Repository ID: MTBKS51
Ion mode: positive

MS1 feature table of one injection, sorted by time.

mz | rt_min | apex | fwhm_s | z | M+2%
154.986 | 6.47 | 4.3e1 | 7 | - | -
111.981 | 6.49 | 3.9e1 | 11 | - | -
128.950 | 6.62 | 9.6e1 | 134 | - | -
663.257 | 6.67 | 3.8e1 | 6 | - | -
647.261 | 6.69 | 4.6e1 | 6 | 1 | -
454.183 | 6.69 | 4.2e1 | 4 | - | -
128.951 | 6.70 | 7.3e1 | 4 | - | -
130.006 | 6.73 | 8.1e1 | 71 | - | -
154.986 | 6.73 | 4.9e1 | 13 | - | -
102.017 | 6.90 | 5.1e1 | 5 | - | -
111.982 | 6.96 | 4.3e1 | 9 | - | -
154.985 | 6.98 | 4.6e1 | 5 | - | -
111.982 | 7.04 | 4.2e1 | 13 | - | -
102.012 | 7.08 | 4.8e1 | 46 | - | -
149.951 | 7.09 | 4.5e1 | 36 | - | -
186.954 | 7.19 | 9.2e1 | 54 | 1 | -
154.988 | 7.20 | 4.3e1 | 7 | - | -
130.965 | 7.23 | 1.1e2 | 224 | - | -
154.986 | 7.29 | 4.8e1 | 5 | - | -
186.954 | 7.41 | 9.6e1 | 86 | - | -
130.007 | 7.41 | 6.1e1 | 3 | - | -
154.988 | 7.42 | 4.5e1 | 6 | - | -
154.984 | 7.50 | 4.1e1 | 7 | - | -
158.000 | 7.57 | 1.3e2 | 155 | - | -
130.006 | 7.59 | 9.0e1 | 199 | - | -
182.972 | 7.65 | 3.9e1 | 6 | - | -
154.984 | 7.77 | 4.4e1 | 5 | - | -
154.983 | 7.88 | 4.1e1 | 6 | - | -
141.957 | 7.89 | 7.6e1 | 126 | - | -
518.100 | 7.94 | 6.0e1 | 15 | - | -
482.214 | 7.96 | 9.7e1 | 7 | - | -
335.052 | 7.97 | 5.1e1 | 10 | - | -
102.014 | 7.97 | 5.5e1 | 11 | - | -
128.950 | 7.99 | 9.5e1 | 155 | - | -
154.991 | 8.01 | 4.4e1 | 5 | - | -
111.982 | 8.03 | 4.2e1 | 55 | - | -
482.217 | 8.05 | 6.7e1 | 5 | - | -
335.058 | 8.09 | 4.0e1 | 6 | - | -
102.012 | 8.13 | 4.6e1 | 14 | - | -
482.212 | 8.14 | 4.6e1 | 13 | - | -
111.981 | 8.15 | 3.9e1 | 4 | - | -
154.989 | 8.18 | 4.1e1 | 3 | - | -
228.193 | 8.31 | 4.4e1 | 10 | - | -
149.953 | 8.35 | 4.1e1 | 11 | - | -
111.981 | 8.40 | 3.9e1 | 11 | - | -
102.012 | 8.44 | 4.3e1 | 31 | - | -
387.176 | 8.46 | 7.5e1 | 9 | - | -
111.979 | 8.51 | 4.9e1 | 4 | - | -
154.982 | 8.54 | 6.0e1 | 4 | - | -
154.988 | 8.63 | 4.6e1 | 7 | - | -
387.175 | 8.63 | 3.8e1 | 2 | - | -
186.952 | 8.65 | 7.6e1 | 4 | - | -
141.959 | 8.70 | 6.9e1 | 42 | - | -
154.986 | 8.74 | 4.6e1 | 7 | - | -
111.983 | 8.78 | 4.3e1 | 8 | - | -
186.955 | 8.85 | 8.5e1 | 27 | - | -
147.062 | 8.89 | 4.8e1 | 2 | - | -
281.098 | 8.90 | 1.3e2 | 15 | - | -
475.242 | 8.90 | 7.8e1 | 15 | - | -
487.092 | 8.90 | 9.8e1 | 13 | 1 | -
488.257 | 8.90 | 9.5e1 | 11 | - | -
490.220 | 8.90 | 5.1e1 | 3 | - | -
410.158 | 8.90 | 3.7e1 | 18 | - | -
369.164 | 8.91 | 1.1e2 | 17 | 1 | -
826.257 | 8.91 | 1.1e2 | 6 | - | -
827.262 | 8.91 | 1.0e2 | 6 | - | -
795.327 | 8.91 | 7.9e1 | 12 | 1 | 65
433.235 | 8.91 | 5.8e1 | 5 | - | -
471.244 | 8.91 | 4.8e1 | 5 | - | -
321.039 | 8.91 | 4.1e1 | 18 | - | -
489.223 | 8.92 | 1.5e2 | 6 | - | -
486.090 | 8.92 | 1.4e2 | 19 | - | -
425.130 | 8.92 | 1.3e2 | 24 | 1 | 16
366.036 | 8.92 | 6.3e1 | 5 | - | -
811.294 | 8.92 | 5.3e1 | 4 | 1 | -
147.062 | 8.95 | 4.6e1 | 2 | - | -
409.157 | 8.97 | 1.2e2 | 9 | - | -
154.985 | 8.97 | 4.4e1 | 18 | - | -
433.241 | 8.97 | 4.3e1 | 5 | - | -
811.300 | 8.98 | 3.8e1 | 7 | - | -
268.125 | 8.99 | 4.1e1 | 8 | - | -
467.223 | 9.02 | 4.4e1 | 7 | - | -
147.063 | 9.03 | 4.2e1 | 10 | - | -
433.234 | 9.05 | 5.1e1 | 14 | - | -
409.153 | 9.07 | 9.5e1 | 29 | - | -
419.219 | 9.09 | 9.0e1 | 28 | - | -
466.218 | 9.12 | 1.0e2 | 12 | - | -
281.098 | 9.15 | 7.8e1 | 18 | - | -
154.986 | 9.15 | 4.1e1 | 4 | - | -
139.985 | 9.17 | 3.8e1 | 11 | - | -
419.224 | 9.18 | 1.1e2 | 6 | - | -
474.239 | 9.23 | 1.4e2 | 19 | - | -
113.963 | 9.26 | 1.0e2 | 141 | - | -
242.279 | 9.27 | 4.2e1 | 7 | - | -
102.012 | 9.29 | 3.9e1 | 21 | - | -
186.953 | 9.33 | 8.1e1 | 3 | - | -
409.159 | 9.35 | 7.3e1 | 5 | - | -
475.249 | 9.37 | 3.8e1 | 5 | - | -
488.258 | 9.40 | 3.9e1 | 8 | - | -
102.016 | 9.43 | 4.8e1 | 10 | - | -
369.165 | 9.45 | 4.4e1 | 5 | - | -
488.250 | 9.45 | 3.9e1 | 5 | - | -
487.087 | 9.45 | 3.8e1 | 6 | - | -
186.958 | 9.50 | 8.3e1 | 4 | - | -
149.951 | 9.55 | 5.2e1 | 52 | - | -
158.000 | 9.56 | 1.0e2 | 100 | - | -
110.016 | 9.61 | 5.8e1 | 217 | - | -
154.987 | 9.62 | 4.1e1 | 11 | - | -
141.957 | 9.64 | 5.9e1 | 24 | - | -
186.955 | 9.65 | 9.3e1 | 77 | - | -
139.984 | 9.72 | 3.8e1 | 7 | - | -
149.954 | 9.82 | 4.1e1 | 5 | - | -
154.986 | 9.87 | 4.9e1 | 20 | - | -
297.235 | 9.91 | 4.8e1 | 4 | - | -
297.238 | 9.99 | 7.7e1 | 9 | - | -
332.269 | 9.99 | 3.8e1 | 4 | 1 | -
135.115 | 10.00 | 1.3e2 | 18 | - | -
337.229 | 10.00 | 8.6e1 | 18 | - | -
191.177 | 10.01 | 1.3e2 | 16 | 1 | -
209.188 | 10.01 | 6.8e1 | 15 | 1 | -
149.951 | 10.05 | 6.0e1 | 25 | - | -
253.211 | 10.06 | 6.7e1 | 19 | 1 | -
390.315 | 10.10 | 8.6e1 | 20 | - | -
381.255 | 10.10 | 4.9e1 | 6 | - | -
297.241 | 10.16 | 4.5e1 | 6 | - | -
376.295 | 10.19 | 4.5e1 | 3 | - | -
209.184 | 10.20 | 4.3e1 | 6 | - | -
337.230 | 10.25 | 5.7e1 | 10 | - | -
209.186 | 10.27 | 4.9e1 | 9 | - | -
191.176 | 10.27 | 7.3e1 | 22 | - | -
253.211 | 10.31 | 5.1e1 | 5 | - | -
149.953 | 10.33 | 5.0e1 | 7 | - | -
354.280 | 10.38 | 6.2e1 | 21 | - | -
337.229 | 10.43 | 4.9e1 | 11 | - | -
141.957 | 10.46 | 5.8e1 | 19 | - | -
253.210 | 10.46 | 5.2e1 | 4 | - | -
346.288 | 10.47 | 1.1e2 | 21 | 1 | -
154.987 | 10.49 | 4.5e1 | 25 | - | -
141.962 | 10.51 | 5.5e1 | 3 | - | -
253.216 | 10.54 | 4.6e1 | 9 | - | -
141.956 | 10.54 | 5.6e1 | 5 | - | -
100.507 | 10.60 | 3.8e1 | 36 | - | -
141.961 | 10.62 | 5.5e1 | 5 | - | -
182.971 | 10.63 | 4.3e1 | 4 | - | -
139.985 | 10.65 | 4.3e1 | 60 | - | -
149.949 | 10.67 | 5.2e1 | 5 | - | -
354.276 | 10.68 | 5.5e1 | 4 | - | -
130.006 | 10.70 | 7.0e1 | 11 | - | -
130.006 | 10.76 | 6.1e1 | 5 | - | -
354.282 | 10.76 | 5.1e1 | 16 | - | -
141.958 | 10.77 | 7.0e1 | 11 | - | -
158.000 | 10.79 | 9.1e1 | 18 | - | -
354.276 | 10.82 | 5.2e1 | 10 | - | -
130.967 | 10.82 | 5.5e1 | 3 | - | -
141.957 | 10.86 | 5.0e1 | 7 | - | -
115.964 | 10.91 | 3.8e1 | 39 | - | -
200.199 | 10.92 | 4.2e1 | 13 | - | -
186.955 | 10.96 | 6.8e1 | 17 | - | -
141.959 | 11.00 | 5.9e1 | 8 | - | -
130.006 | 11.01 | 6.6e1 | 93 | - | -
128.951 | 11.01 | 5.1e1 | 9 | - | -
186.958 | 11.02 | 6.2e1 | 5 | - | -
153.949 | 11.04 | 4.1e1 | 23 | - | -
149.950 | 11.04 | 6.4e1 | 9 | - | -
184.982 | 11.04 | 4.0e1 | 18 | - | -
154.985 | 11.09 | 4.5e1 | 13 | - | -
141.957 | 11.11 | 5.9e1 | 13 | - | -
113.961 | 11.13 | 6.3e1 | 7 | 1 | -
158.000 | 11.14 | 1.0e2 | 98 | - | -
128.947 | 11.14 | 4.7e1 | 6 | - | -
128.949 | 11.21 | 4.7e1 | 24 | - | -
186.953 | 11.25 | 7.0e1 | 5 | - | -
184.984 | 11.31 | 4.7e1 | 6 | - | -
139.986 | 11.36 | 6.1e1 | 30 | - | -
149.951 | 11.41 | 7.0e1 | 122 | - | -
151.949 | 11.42 | 4.2e1 | 48 | - | -
182.971 | 11.42 | 4.1e1 | 4 | - | -
141.957 | 11.46 | 5.1e1 | 7 | - | -
184.981 | 11.46 | 4.5e1 | 17 | - | -
154.986 | 11.47 | 4.4e1 | 8 | - | -
130.963 | 11.53 | 4.1e1 | 24 | - | -
186.957 | 11.67 | 7.1e1 | 7 | - | -
335.275 | 11.77 | 6.3e1 | 14 | - | -
572.427 | 11.79 | 6.7e1 | 21 | - | -
141.958 | 11.80 | 5.1e1 | 13 | - | -
154.985 | 11.80 | 4.0e1 | 3 | - | -
186.959 | 11.81 | 6.4e1 | 8 | - | -
291.249 | 11.81 | 3.8e1 | 18 | - | -
182.957 | 11.81 | 3.8e1 | 8 | - | -
528.405 | 11.83 | 8.4e1 | 6 | - | -
485.378 | 11.83 | 3.9e1 | 8 | - | -
410.339 | 11.84 | 6.1e1 | 17 | - | -
396.323 | 11.84 | 5.9e1 | 9 | - | -
184.985 | 11.84 | 4.1e1 | 5 | - | -
498.389 | 11.86 | 5.1e1 | 12 | - | -
379.299 | 11.88 | 5.4e1 | 11 | - | -
423.317 | 11.90 | 3.8e1 | 5 | - | -
498.396 | 11.91 | 5.9e1 | 4 | 1 | -
130.008 | 11.92 | 5.0e1 | 5 | - | -
141.955 | 11.92 | 3.9e1 | 6 | - | -
